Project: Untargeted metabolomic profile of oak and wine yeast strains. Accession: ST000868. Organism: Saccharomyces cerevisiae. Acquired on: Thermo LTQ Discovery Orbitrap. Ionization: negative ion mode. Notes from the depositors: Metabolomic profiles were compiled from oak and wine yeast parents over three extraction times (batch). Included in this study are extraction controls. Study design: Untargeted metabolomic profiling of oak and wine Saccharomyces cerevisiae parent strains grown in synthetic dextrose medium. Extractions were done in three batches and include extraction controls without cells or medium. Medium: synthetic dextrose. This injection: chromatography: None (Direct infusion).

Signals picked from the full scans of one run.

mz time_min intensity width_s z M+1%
232.893 0.21 3.6e5 9 - -
314.979 0.21 2.4e5 11 - -
134.916 0.21 2.2e5 14 - -
450.902 0.21 1.7e5 7 - -
163.869 0.21 9.7e4 4 - -
655.284 0.21 8.1e4 5 - -
406.763 0.21 7.6e4 5 - -
163.888 0.21 6.6e4 7 - -
272.056 0.21 6.3e4 5 - -
452.899 0.21 4.3e4 4 - -
116.072 0.21 4.2e4 2 - -
88.041 0.21 3.6e4 9 - -
495.042 0.22 2.0e5 11 - -
254.958 0.22 1.2e5 7 - -
206.937 0.22 1.1e5 9 - -
156.991 0.22 1.0e5 11 - -
655.243 0.22 6.8e4 3 - -
72.845 0.22 6.4e4 4 - -
127.052 0.22 4.4e4 11 - -
655.905 0.22 2.6e5 2 - -
656.091 0.22 2.5e5 3 - -
656.261 0.22 1.7e5 5 - -
326.559 0.22 1.7e5 2 - -
194.947 0.22 1.1e5 8 - -
280.985 0.22 4.7e4 11 - -
72.870 0.22 4.4e4 8 - -
229.012 0.22 3.1e4 5 - -
655.872 0.23 4.0e5 3 - -
325.125 0.23 1.1e5 6 - -
132.031 0.23 1.1e5 3 - -
163.941 0.23 8.4e4 2 - -
281.969 0.23 3.8e4 9 - -
326.109 0.23 3.4e4 3 - -
179.056 0.24 5.9e5 16 - -
277.033 0.24 5.0e5 7 - -
96.970 0.24 5.0e5 3 - -
146.046 0.24 4.2e5 11 - -
655.717 0.24 3.9e5 1 - -
655.608 0.24 2.4e5 6 3 120
168.991 0.24 1.2e5 7 - -
306.076 0.24 8.2e4 12 - -
308.795 0.24 5.2e4 6 - -
232.902 0.24 5.2e4 10 - -
99.009 0.24 5.0e4 15 - -
360.123 0.24 4.7e4 6 - -
199.001 0.24 3.9e4 5 - -
532.996 0.24 3.4e4 4 - -
330.869 0.24 3.2e4 4 - -
655.347 0.25 9.1e4 5 - -
163.905 0.25 7.1e4 4 - -
270.849 0.25 4.9e4 8 - -
72.880 0.25 4.7e4 4 - -
224.957 0.25 3.3e4 5 - -
656.120 0.26 5.4e5 4 - -
164.019 0.26 1.1e5 3 - -
72.897 0.26 9.8e4 6 - -
164.031 0.26 9.2e4 8 - -
656.187 0.26 2.2e5 2 - -
326.588 0.26 1.8e5 5 - -
164.072 0.26 5.9e4 5 - -
164.108 0.26 5.4e4 5 - -
72.920 0.26 5.0e4 4 - -
164.026 0.26 4.8e4 6 - -
72.917 0.26 3.5e4 5 - -
376.944 0.26 3.5e4 8 - -
89.025 0.27 3.3e5 5 - -
655.700 0.27 2.7e5 5 - -
655.546 0.27 2.3e5 4 - -
326.580 0.27 1.7e5 6 - -
655.253 0.27 1.2e5 4 - -
174.089 0.27 9.4e4 8 - -
173.105 0.27 8.7e4 8 - -
352.935 0.27 8.5e4 9 - -
314.988 0.27 6.5e4 6 - -
397.075 0.27 6.0e4 8 - -
655.157 0.27 4.0e4 2 - -
145.062 0.28 3.8e5 14 - -
656.021 0.28 3.5e5 5 - -
656.370 0.28 2.7e5 3 - -
359.119 0.28 2.5e5 8 - -
59.050 0.28 1.5e5 4 - -
131.083 0.28 1.1e5 20 - -
366.109 0.28 9.6e4 7 - -
164.008 0.28 8.7e4 12 - -
184.002 0.28 6.8e4 9 - -
164.075 0.28 6.2e4 8 - -
293.179 0.28 6.1e4 11 - -
164.088 0.28 5.4e4 7 - -
195.714 0.28 5.4e4 4 - -
244.893 0.28 5.1e4 9 - -
118.051 0.28 4.1e4 15 - -
72.932 0.28 3.9e4 6 - -
116.072 0.28 3.8e4 5 - -
183.018 0.28 3.8e4 7 - -
367.105 0.29 3.1e5 7 - -
655.854 0.29 2.7e5 4 - -
164.027 0.29 9.1e4 4 - -
656.634 0.29 7.5e4 6 - -
72.902 0.29 5.0e4 7 - -
164.080 0.29 3.5e4 4 - -
655.491 0.30 1.5e5 5 - -
163.952 0.30 9.1e4 6 - -
217.012 0.30 8.2e4 8 - -
163.878 0.30 6.3e4 5 - -
326.612 0.30 6.0e4 4 - -
247.063 0.30 3.8e4 4 - -
126.981 0.30 3.2e4 3 - -
656.208 0.30 2.5e5 1 - -
157.064 0.30 2.3e5 12 - -
164.049 0.30 7.0e4 7 - -
163.969 0.30 6.8e4 4 - -
163.906 0.30 6.6e4 3 - -
190.882 0.30 5.8e4 12 - -
679.492 0.30 5.7e4 3 - -
72.882 0.30 4.8e4 5 - -
94.981 0.30 4.4e4 3 - -
254.968 0.30 3.5e4 6 - -
656.081 0.31 3.5e5 5 - -
655.946 0.31 2.9e5 4 - -
656.396 0.31 8.8e4 5 - -
164.016 0.31 7.9e4 5 - -
72.879 0.31 7.0e4 7 - -
234.872 0.31 4.4e4 8 - -
326.570 0.32 1.7e5 3 - -
164.065 0.32 8.1e4 6 - -
164.044 0.32 7.9e4 8 - -
72.903 0.32 6.8e4 9 - -
72.917 0.32 5.4e4 15 - -
72.910 0.32 5.4e4 9 - -
307.084 0.32 3.3e4 6 - -
196.431 0.32 2.9e4 11 - -
656.107 0.33 3.6e5 5 - -
158.970 0.33 9.7e4 9 - -
196.963 0.33 6.9e4 5 - -
232.929 0.33 5.4e4 8 - -
164.052 0.33 4.5e4 11 - -
164.057 0.34 7.2e4 10 - -
72.906 0.34 6.6e4 9 - -
72.916 0.34 5.1e4 9 - -
73.030 0.34 4.8e4 20 - -
164.000 0.34 9.1e4 7 - -
655.469 0.34 8.6e4 3 - -
72.890 0.34 7.6e4 3 - -
72.923 0.34 4.8e4 9 - -
190.892 0.34 4.6e4 7 - -
72.926 0.34 3.9e4 2 - -
655.821 0.35 6.0e5 4 - -
655.725 0.35 2.7e5 4 - -
57.035 0.35 1.6e5 8 - -
163.991 0.35 1.0e5 12 - -
655.968 0.36 4.1e5 4 - -
655.871 0.36 2.9e5 4 - -
163.976 0.36 1.2e5 8 - -
164.003 0.36 8.5e4 8 - -
164.013 0.36 6.8e4 7 - -
164.068 0.36 6.4e4 7 - -
164.035 0.37 1.0e5 7 - -
164.060 0.37 8.3e4 8 - -
72.908 0.37 7.0e4 4 - -
72.913 0.37 6.6e4 8 - -
163.963 0.37 6.2e4 6 - -
164.100 0.37 5.2e4 4 - -
164.096 0.37 4.9e4 3 - -
72.920 0.37 4.9e4 5 - -
72.928 0.37 4.2e4 4 - -
656.779 0.37 3.9e4 9 - -
419.489 0.37 2.8e4 3 - -
655.845 0.38 3.3e5 4 - -
655.803 0.38 3.1e5 5 2 76
195.708 0.38 6.0e4 7 - -
72.882 0.38 4.9e4 4 - -
81.640 0.38 2.6e4 5 - -
196.576 0.38 2.2e4 3 - -
655.932 0.39 4.6e5 3 - -
655.645 0.39 3.8e5 4 2 62
159.007 0.39 1.9e5 13 - -
72.896 0.39 5.7e4 7 - -
182.931 0.39 5.0e4 7 - -
234.882 0.39 3.1e4 11 - -
655.997 0.39 3.7e5 5 - -
236.861 0.39 2.8e5 9 - -
198.905 0.39 1.9e5 7 - -
115.017 0.39 1.5e5 10 - -
336.817 0.39 1.1e5 5 - -
220.887 0.39 1.1e5 10 - -
160.950 0.39 1.1e5 11 - -
272.828 0.39 9.0e4 8 - -
272.837 0.39 8.2e4 9 - -
163.931 0.39 7.8e4 10 - -
154.916 0.39 6.8e4 10 - -
320.843 0.39 5.5e4 6 - -
83.014 0.39 5.5e4 33 - -
180.989 0.39 4.3e4 5 - -
139.017 0.39 3.0e4 3 - -
655.424 0.40 2.6e5 3 - -
163.893 0.40 1.0e5 6 - -
238.859 0.40 8.4e4 9 - -
116.960 0.40 7.8e4 11 - -
163.923 0.40 7.1e4 5 - -
163.886 0.40 6.5e4 9 - -
